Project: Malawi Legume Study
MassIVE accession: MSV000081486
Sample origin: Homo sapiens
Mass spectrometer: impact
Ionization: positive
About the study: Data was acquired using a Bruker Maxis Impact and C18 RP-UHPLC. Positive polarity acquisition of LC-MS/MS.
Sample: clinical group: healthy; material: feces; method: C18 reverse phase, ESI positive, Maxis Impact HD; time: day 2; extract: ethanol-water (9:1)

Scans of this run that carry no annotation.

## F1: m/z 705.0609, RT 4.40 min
133.081 100
89.057 94
177.106 74
124.076 36
221.132 30
102.064 29
87.041 27
146.089 23
188.098 18
166.086 18
144.072 18
199.120 17
80.051 17
168.102 16
155.095 15
210.110 14
117.087 14
701.714 13

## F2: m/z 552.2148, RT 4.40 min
89.057 100
133.081 91
177.106 53
124.076 45
146.089 44
80.052 44
102.063 37
529.200 35
168.103 22
87.040 21
188.097 20
413.222 20
155.093 19
199.118 17
166.085 14
511.190 14
530.197 11
221.130 11

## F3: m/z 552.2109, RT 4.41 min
133.081 100
89.057 98
177.104 68
124.076 50
529.195 44
80.051 38
146.089 35
102.064 34
166.084 26
144.072 20
155.095 20
221.128 19
511.186 18
188.097 17
493.176 16
210.109 16
413.224 15
87.041 13

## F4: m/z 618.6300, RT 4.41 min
133.081 100
89.056 84
177.105 57
102.064 38
124.076 35
146.089 29
80.051 24
199.118 22
87.040 21
155.093 20
221.130 20
166.084 15
168.102 15
188.095 13
117.087 13
144.072 12
210.108 11
265.154 10

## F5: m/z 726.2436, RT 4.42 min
89.056 100
133.081 83
177.105 53
124.075 31
146.089 21
199.119 19
102.064 19
221.132 19
87.041 18
80.051 18
155.095 17
168.101 16
265.153 14
210.107 14
190.113 13
188.096 13
131.067 13
117.087 12

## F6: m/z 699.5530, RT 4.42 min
133.081 100
89.057 94
177.105 66
102.064 36
124.077 34
87.040 31
221.131 29
146.089 25
80.051 21
155.093 20
168.102 19
265.155 19
199.118 17
243.143 16
117.086 15
166.085 14
210.110 12
190.115 11

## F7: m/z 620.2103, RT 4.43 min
133.080 100
89.056 82
177.104 67
124.076 40
146.087 37
102.063 32
221.130 27
155.092 26
199.117 24
168.099 22
188.095 18
80.051 18
87.040 17
166.082 13
190.112 13
144.072 12
117.086 9
243.142 9

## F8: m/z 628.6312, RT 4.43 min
133.080 100
89.056 91
177.104 71
124.075 53
102.063 41
146.087 35
221.128 25
168.100 23
199.117 21
80.051 20
87.040 17
155.092 15
144.072 14
188.096 14
190.113 13
166.083 12
210.107 12
265.153 10

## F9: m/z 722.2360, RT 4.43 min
133.080 100
89.056 91
177.104 90
221.129 37
124.075 33
87.040 32
80.051 32
146.088 24
265.152 22
199.117 22
155.092 19
117.086 19
168.100 18
232.119 17
102.064 17
144.072 16
190.113 16
210.105 15

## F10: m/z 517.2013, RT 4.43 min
142.933 100
89.057 78
102.063 70
133.079 55
517.198 46
177.106 38
80.050 35
124.076 34
146.088 26
166.084 25
155.094 21
168.099 21
87.041 15
134.081 15
237.092 15
175.092 15
188.095 14
353.198 13

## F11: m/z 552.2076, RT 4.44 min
133.080 100
89.055 77
124.076 50
102.063 48
146.086 46
529.189 45
177.103 44
80.051 29
168.101 26
155.091 25
413.220 21
530.200 17
166.082 16
221.128 16
511.181 16
144.070 14
199.114 14
395.209 14

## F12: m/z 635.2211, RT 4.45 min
133.080 100
89.055 91
177.104 48
146.087 38
102.063 36
124.075 34
87.040 25
155.093 22
168.100 21
221.129 21
80.050 18
199.118 18
243.139 12
188.096 11
166.083 10
190.109 10
210.107 10
117.086 9

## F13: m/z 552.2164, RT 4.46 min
133.081 100
89.057 99
177.107 64
511.188 48
529.203 44
102.064 40
80.051 39
124.077 38
413.222 36
155.097 27
199.120 22
493.180 22
146.087 17
178.106 16
221.132 15
395.211 15
232.115 13
254.130 13

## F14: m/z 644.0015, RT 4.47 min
133.083 100
177.108 99
89.058 88
124.078 53
221.137 49
102.067 32
155.096 30
146.091 28
87.042 26
80.054 23
199.122 21
232.124 19
90.061 19
243.147 19
117.088 17
166.084 17
210.111 13
265.156 13

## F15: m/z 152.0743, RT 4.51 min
129.057 100
117.042 89
109.047 85
128.016 72
138.018 68
97.989 57
152.073 55
129.036 53
148.024 53
123.009 51
138.068 49
146.025 49
147.017 47
133.056 45
134.939 45
133.003 43
150.070 38

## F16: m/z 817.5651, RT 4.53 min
355.255 100
373.266 56
356.259 28
817.566 18
374.268 15
799.554 6
245.147 5
337.245 4
213.159 4
391.276 4
800.557 3
357.262 3
199.143 2
273.178 2
247.162 2

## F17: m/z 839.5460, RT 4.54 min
431.268 100
432.271 28
839.547 20
355.255 11
449.279 7
356.258 6
373.266 5
632.399 4
433.273 4
632.904 3
465.242 3
374.269 2

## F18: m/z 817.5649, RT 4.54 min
355.255 100
373.266 73
817.566 32
356.258 25
374.268 20
799.555 10
391.276 7
800.557 6
213.159 4
337.244 4
245.148 4
357.263 3
375.271 2
261.179 2
199.143 2
781.541 2

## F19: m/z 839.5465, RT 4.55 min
431.267 100
432.270 27
839.547 24
355.254 11
449.277 7
356.258 5
433.273 5
373.266 4
632.397 4
632.900 3
374.270 3
465.245 3
427.314 2
633.404 2

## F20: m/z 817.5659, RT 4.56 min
355.256 100
373.265 60
356.258 26
817.566 20
374.269 18
799.554 7
337.243 5
357.260 4
213.160 4
391.274 4
800.559 4
375.271 3
245.147 3
781.546 3
247.164 2
199.145 2
392.277 2
319.236 2

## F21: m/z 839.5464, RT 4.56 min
431.268 100
839.547 27
432.271 27
355.256 11
449.278 7
356.258 5
433.271 4
373.264 4
431.218 4
450.282 3
632.399 3
374.268 3
426.317 2

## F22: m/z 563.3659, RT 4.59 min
563.365 100
133.082 13
168.105 9
89.057 9
102.064 9
124.080 8
177.109 6
221.132 5
87.039 4
248.120 4
144.069 3
219.110 3
235.785 3
482.059 3
375.219 3
519.118 3
558.295 3
169.085 3

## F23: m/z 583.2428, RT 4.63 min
583.244 100
133.084 74
297.118 57
89.057 49
80.053 27
102.066 21
177.111 19
124.077 16
142.937 14
146.095 13
188.102 13
395.412 12
259.891 12
211.118 11
500.252 9
344.128 9
213.132 8
543.045 8

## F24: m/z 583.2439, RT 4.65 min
583.244 100
297.120 61
89.058 28
102.067 21
133.082 18
124.079 15
177.109 14
146.090 11
117.086 8
209.106 8
298.120 8
232.125 7
80.051 7
166.087 6
134.088 6
251.073 6
312.179 6
243.149 5

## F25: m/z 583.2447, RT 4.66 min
583.240 100
297.115 28
133.083 24
102.064 20
177.111 19
155.098 16
124.078 12
199.119 11
146.089 10
89.060 9
298.123 7
80.052 7
211.098 7
166.085 6
329.679 6
299.116 6
497.756 5
235.158 5

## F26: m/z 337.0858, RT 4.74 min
304.027 100
331.213 51
296.921 47
288.838 44
291.185 43
250.914 39
189.006 38
272.710 36
293.145 36
256.169 35
264.951 35
169.098 33
246.072 32
294.237 32
196.190 29
196.998 29
311.099 29
172.947 28

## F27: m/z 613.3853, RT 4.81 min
383.325 100
384.330 47
89.057 39
141.015 34
80.053 28
124.080 25
155.095 21
365.326 20
541.331 17
355.334 15
190.116 14
406.928 14
493.181 14
203.174 13
294.813 13
595.380 13
235.788 12
285.253 12

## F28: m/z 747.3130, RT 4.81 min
299.132 100
461.189 32
89.060 17
300.205 17
559.823 17
586.254 15
171.015 11
287.170 11
481.436 11
559.000 11
620.506 11
668.350 11
212.089 10
696.092 10
387.047 10
528.818 10
356.091 10
553.723 9

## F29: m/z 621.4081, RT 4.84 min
621.409 100
540.000 38
455.980 28
393.964 24
245.931 23
269.932 19
477.985 19
413.969 18
204.970 16
212.910 15
558.005 14
243.934 14
331.945 14
287.946 14
351.952 13
285.944 13
475.984 13
133.083 12

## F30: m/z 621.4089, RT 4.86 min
621.407 100
540.002 23
477.979 17
331.947 14
247.927 12
413.969 8
245.928 8
393.962 8
455.985 7
290.924 7
558.007 7
246.918 7
329.949 7
475.981 7
291.931 6
204.968 6
243.936 6
287.948 6

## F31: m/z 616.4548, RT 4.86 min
539.998 100
133.084 81
146.092 75
558.008 65
351.950 62
244.152 60
477.965 58
616.452 57
320.980 54
495.193 53
177.918 52
204.970 52
274.928 50
290.920 47
267.929 46
89.059 45
386.071 45
539.945 44

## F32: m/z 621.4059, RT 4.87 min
621.410 100
540.001 21
245.932 15
246.915 12
331.946 10
247.925 10
558.009 9
477.979 8
351.952 7
243.937 7
413.974 7
455.979 6
415.967 6
475.991 6
133.083 6
269.934 6
274.928 6
227.921 5

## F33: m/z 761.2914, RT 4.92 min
475.161 100
299.135 60
759.275 15
476.163 14
477.121 10
281.133 8
242.133 8
287.175 8
241.135 8
144.078 7
758.411 7
89.062 7
176.869 7
415.147 7
539.838 7
583.241 7
280.108 7
357.023 7

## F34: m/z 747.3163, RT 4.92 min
299.132 100
300.139 31
461.186 27
462.179 21
313.303 11
747.318 11
239.110 10
124.081 10
232.125 9
367.220 9
731.210 9
141.086 8
504.234 8
289.021 8
396.092 8
89.061 7
465.251 7
657.936 7

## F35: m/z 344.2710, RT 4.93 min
344.275 100
85.028 41
285.174 18
300.966 15
342.259 13
163.072 13
153.069 12
197.024 12
285.197 12
328.957 12
241.139 11
279.921 11
290.968 11
313.084 11
325.249 11
123.053 11
162.004 11
236.887 11

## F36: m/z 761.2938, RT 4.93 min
475.165 100
299.134 66
476.172 27
241.130 26
533.067 10
297.117 10
759.277 9
705.121 9
184.071 9
583.242 9
226.104 8
761.291 8
206.152 8
213.108 8
271.083 8
477.174 8
80.053 7
441.114 7

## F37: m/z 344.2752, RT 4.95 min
344.273 100
85.028 35
285.199 14
326.379 10
321.025 9
86.038 9
133.960 9
81.069 8
137.040 8
335.074 8
204.006 7
310.878 7
285.945 7
342.256 6
77.004 6
214.921 6
249.129 6
275.144 6

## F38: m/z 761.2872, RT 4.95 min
475.166 100
476.169 33
299.133 26
241.129 12
300.133 8
180.079 7
574.020 6
423.847 6
531.671 6
271.174 5
457.149 5
554.574 5
212.126 5
226.098 5
600.960 5
134.922 5
589.577 5
133.081 4

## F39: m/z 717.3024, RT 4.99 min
299.133 100
431.169 44
300.140 31
585.255 22
586.264 14
432.174 12
571.993 9
431.107 8
476.039 8
573.059 8
656.067 8
228.960 8
492.579 8
146.094 7
250.969 7
89.058 7
133.083 7
181.216 7

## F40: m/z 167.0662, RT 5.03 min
84.958 100
167.068 56
143.994 44
124.088 20
125.982 19
95.045 17
162.002 17
120.978 15
102.965 13
123.050 11
149.061 10
142.961 9
84.996 9
149.049 8
149.936 8
162.040 6
126.969 6
85.869 5

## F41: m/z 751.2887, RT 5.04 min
437.186 100
438.194 31
517.523 16
314.880 11
391.320 11
476.379 10
713.022 10
390.019 10
490.581 10
124.082 9
326.819 9
437.090 9
298.160 9
515.197 9
302.966 8
311.185 8
521.492 8
642.711 8

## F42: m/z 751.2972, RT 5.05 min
437.183 100
438.195 21
475.191 9
563.360 8
144.987 8
693.993 8
728.020 7
124.079 7
186.124 7
679.222 7
658.933 7
243.979 6
438.130 6
697.629 6
382.392 6
133.079 6
186.958 6
652.440 6

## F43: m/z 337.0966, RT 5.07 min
337.100 100
241.129 7
270.923 6
283.148 5
248.035 5
292.035 5
263.036 5
299.115 5
331.203 5
128.981 5
169.988 5
296.202 5
96.051 4
138.933 4
312.904 4
146.971 4
303.192 4
335.196 4

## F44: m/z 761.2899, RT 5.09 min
475.166 100
299.135 98
476.167 39
241.131 12
300.136 11
759.267 7
585.268 6
238.120 6
240.120 6
601.427 5
287.134 5
301.149 5
669.114 5
477.177 5
676.410 5
513.777 4
403.027 4
433.266 4

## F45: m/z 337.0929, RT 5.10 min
337.097 100
154.197 3
297.146 3
309.060 3
269.062 3
298.095 3
313.934 3
316.125 3
325.792 3
332.147 3
331.099 3
182.903 2
263.042 2
232.140 2
233.928 2
254.973 2
168.980 2
285.875 2

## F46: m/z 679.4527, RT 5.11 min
679.451 100
657.185 17
632.949 15
336.170 14
146.095 14
133.082 13
257.129 13
677.332 13
671.953 13
541.836 12
392.219 12
87.042 12
553.869 11
667.757 11
124.075 11
193.006 11
99.985 10
365.199 10

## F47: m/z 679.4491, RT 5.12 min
679.446 100
554.019 7
365.139 6
394.960 6
168.109 5
177.105 5
102.071 5
516.293 5
320.682 5
562.810 5
366.139 4
319.146 4
298.163 4
221.133 4
544.082 4
562.764 4
178.937 4
560.999 4

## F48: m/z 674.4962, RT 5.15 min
674.488 100
552.349 48
218.097 47
657.465 46
217.080 42
256.989 42
574.793 41
603.404 39
155.066 37
237.151 37
636.109 37
196.115 36
615.671 35
133.079 34
175.073 34
177.105 34
243.082 34
309.170 34

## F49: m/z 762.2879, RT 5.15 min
475.164 100
299.133 58
241.132 24
476.168 18
300.136 16
213.133 8
239.114 7
240.122 7
301.157 6
657.477 6
299.075 5
251.113 5
268.873 5
212.126 5
284.108 5
340.090 4
754.240 4
369.831 4

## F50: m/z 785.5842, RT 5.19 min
357.274 100
358.276 26
375.284 17
359.286 4
161.128 3
393.302 3
340.263 3
201.158 3
339.256 2
147.109 2
175.142 2
376.284 2
785.589 2
243.207 2
395.217 2

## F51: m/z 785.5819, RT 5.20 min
357.276 100
358.278 32
375.283 14
359.279 7
275.197 5
147.115 4
215.174 4
175.147 3
203.182 3
216.182 3
181.124 3
376.285 3
785.580 3
247.163 2
149.095 2

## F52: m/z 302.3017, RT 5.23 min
302.299 100
250.252 10
208.921 9
236.851 8
280.993 7
181.004 7
300.141 7
251.982 6
285.071 6
176.890 6
260.947 6
180.094 6
125.030 5
159.032 5
134.057 5
136.925 5
170.990 5
277.020 5

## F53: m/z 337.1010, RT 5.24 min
337.099 100
249.065 9
326.814 7
243.959 6
99.986 6
175.011 6
296.919 6
180.051 5
202.018 5
296.160 5
134.997 5
146.956 5
331.217 5
134.069 4
313.207 4
154.936 4
295.166 4
335.184 4

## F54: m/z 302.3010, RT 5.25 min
302.303 100
284.217 15
88.074 15
273.127 15
257.146 13
106.084 12
264.243 12
255.883 11
284.194 11
226.121 10
249.958 10
148.057 9
200.168 9
285.216 9
219.206 9
144.990 8
178.056 8
257.110 8

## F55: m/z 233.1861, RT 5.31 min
233.186 100
217.160 25
167.954 17
147.109 11
85.025 11
193.092 9
188.998 8
111.110 8
203.088 7
208.962 7
215.016 7
187.109 7
202.127 7
165.038 6
201.123 6
119.082 6
191.024 6
217.974 6

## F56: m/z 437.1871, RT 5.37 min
437.189 100
141.008 8
385.009 7
354.086 7
435.313 7
322.062 7
218.948 6
338.807 6
364.065 6
426.045 6
316.020 6
275.118 6
352.953 6
404.959 6
394.985 6
330.379 5
261.095 5
385.915 5

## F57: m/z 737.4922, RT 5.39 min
737.495 100
184.066 7
604.340 5
735.701 5
124.081 5
596.849 5
527.834 5
337.077 5
680.346 5
204.101 5
287.149 4
565.278 4
710.700 4
540.881 4
657.322 4
286.048 4
305.254 4
707.137 4

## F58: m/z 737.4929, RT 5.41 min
737.494 100
131.077 4
735.437 3
675.230 2
582.047 2
136.071 2
89.061 2
297.812 2
392.659 2
623.241 2
725.391 2
133.086 2
680.627 2
116.076 2
453.348 2
455.174 2
262.085 2
612.679 2

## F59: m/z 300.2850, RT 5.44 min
282.275 100
283.278 17
252.263 9
264.256 9
300.283 5
279.102 5
95.038 5
283.248 4
128.965 4
84.081 4
200.028 4
206.109 4
215.019 4
222.002 4
83.087 3
215.055 3
132.925 3
146.993 3

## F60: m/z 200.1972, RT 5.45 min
200.198 100
194.982 14
135.943 12
171.076 9
176.963 9
121.025 9
76.926 8
172.108 8
131.078 7
131.942 7
161.013 7
83.084 6
158.964 6
153.976 6
156.985 6
182.965 5
175.999 4

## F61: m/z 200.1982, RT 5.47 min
200.198 100
158.960 11
148.975 6
163.147 6
138.963 5
154.984 5
164.968 5
177.011 5
131.070 5
156.985 5
105.033 5
114.971 4
157.973 4
172.971 4
185.010 4

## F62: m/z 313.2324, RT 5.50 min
313.230 100
149.057 14
280.094 7
213.156 6
127.110 6
166.052 6
177.170 6
185.039 6
271.256 6
232.058 5
232.919 5
272.916 5
293.193 5
121.063 5
209.148 5
239.198 5
84.958 5
289.913 5

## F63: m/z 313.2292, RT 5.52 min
313.229 100
241.096 15
176.039 13
136.102 11
179.006 11
253.085 11
255.112 10
142.010 10
162.085 9
206.907 9
105.031 8
187.106 8
301.968 8
303.132 7
190.123 7
229.039 7
245.090 7
297.098 7

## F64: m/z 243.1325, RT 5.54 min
243.132 100
84.959 9
134.063 8
181.029 7
202.965 7
221.015 7
162.101 6
201.039 6
220.949 5

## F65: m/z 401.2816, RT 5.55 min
401.283 100
133.062 16
339.339 12
222.119 11
275.997 9
378.996 9
368.082 9
374.944 8
399.222 8
87.048 8
366.993 8
296.292 8
371.057 8
399.303 7
256.900 7
392.009 7
245.015 7
330.015 7

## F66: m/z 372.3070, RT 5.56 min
372.306 100
133.098 11
319.057 9
156.105 8
144.103 7
241.231 7
243.065 7
369.998 7
255.059 7
306.826 7
313.169 7
329.304 7
251.008 7
305.164 7
327.014 7
334.017 7
99.986 6
203.147 6

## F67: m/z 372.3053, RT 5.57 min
372.306 100
85.027 32
370.290 11
313.228 10
370.193 6
241.069 6
147.116 6
307.276 6
99.117 6
324.287 5
336.310 5
338.982 5
338.098 5
352.707 5
355.938 5
98.103 5
331.117 5
357.984 5

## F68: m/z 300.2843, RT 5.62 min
282.276 100
252.262 22
300.282 13
283.273 13
128.019 8
284.285 7
263.078 7
264.265 7
188.031 6
79.053 6
262.975 6
138.956 5
219.951 5
82.062 5
110.099 5
287.094 5
187.076 5
193.999 5

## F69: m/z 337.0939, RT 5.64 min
314.017 100
335.181 93
326.158 88
212.149 81
293.324 79
278.029 77
123.118 72
191.875 67
333.068 65
218.105 63
276.926 63
138.012 56
216.902 56
225.948 53
172.950 51
275.107 51
294.158 51
277.930 49

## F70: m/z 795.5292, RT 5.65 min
795.534 100
313.277 8
104.037 8
313.213 8
382.155 8
452.092 8
79.056 7
294.818 7
435.950 7
557.062 7
248.128 6
117.090 6
482.263 6
133.084 6
323.913 6
90.063 5
329.142 5
642.820 5

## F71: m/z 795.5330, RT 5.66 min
795.534 100
133.100 6
589.180 5
720.214 5
791.596 5
529.852 4
637.281 4
111.069 4
159.118 4
741.067 4
400.493 4
550.475 4
588.570 4
641.198 4
517.194 3
584.446 3
737.290 3
535.048 3

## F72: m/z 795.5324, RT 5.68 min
795.533 100
538.519 3
756.118 3
734.131 3
509.197 2
698.504 2
350.237 2
729.966 2
536.138 2
729.924 2
361.102 2
384.144 2
718.064 2
482.864 2
755.099 2
153.034 2
519.950 2
602.516 2

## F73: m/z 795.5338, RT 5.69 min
795.533 100
538.500 5
191.171 3
717.216 3
130.997 3
151.019 3
551.204 3
117.076 3
233.175 3
355.093 3
193.116 2
762.006 2
269.723 2
621.435 2
726.498 2
793.452 2
511.236 2
318.821 2

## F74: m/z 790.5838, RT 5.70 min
790.579 100
117.090 62
698.875 43
188.096 38
487.661 38
144.071 32
291.219 32
439.681 32
169.047 30
184.068 29
475.856 28
493.165 28
560.293 26
282.947 25
359.035 25
402.868 25
465.235 25
611.258 25
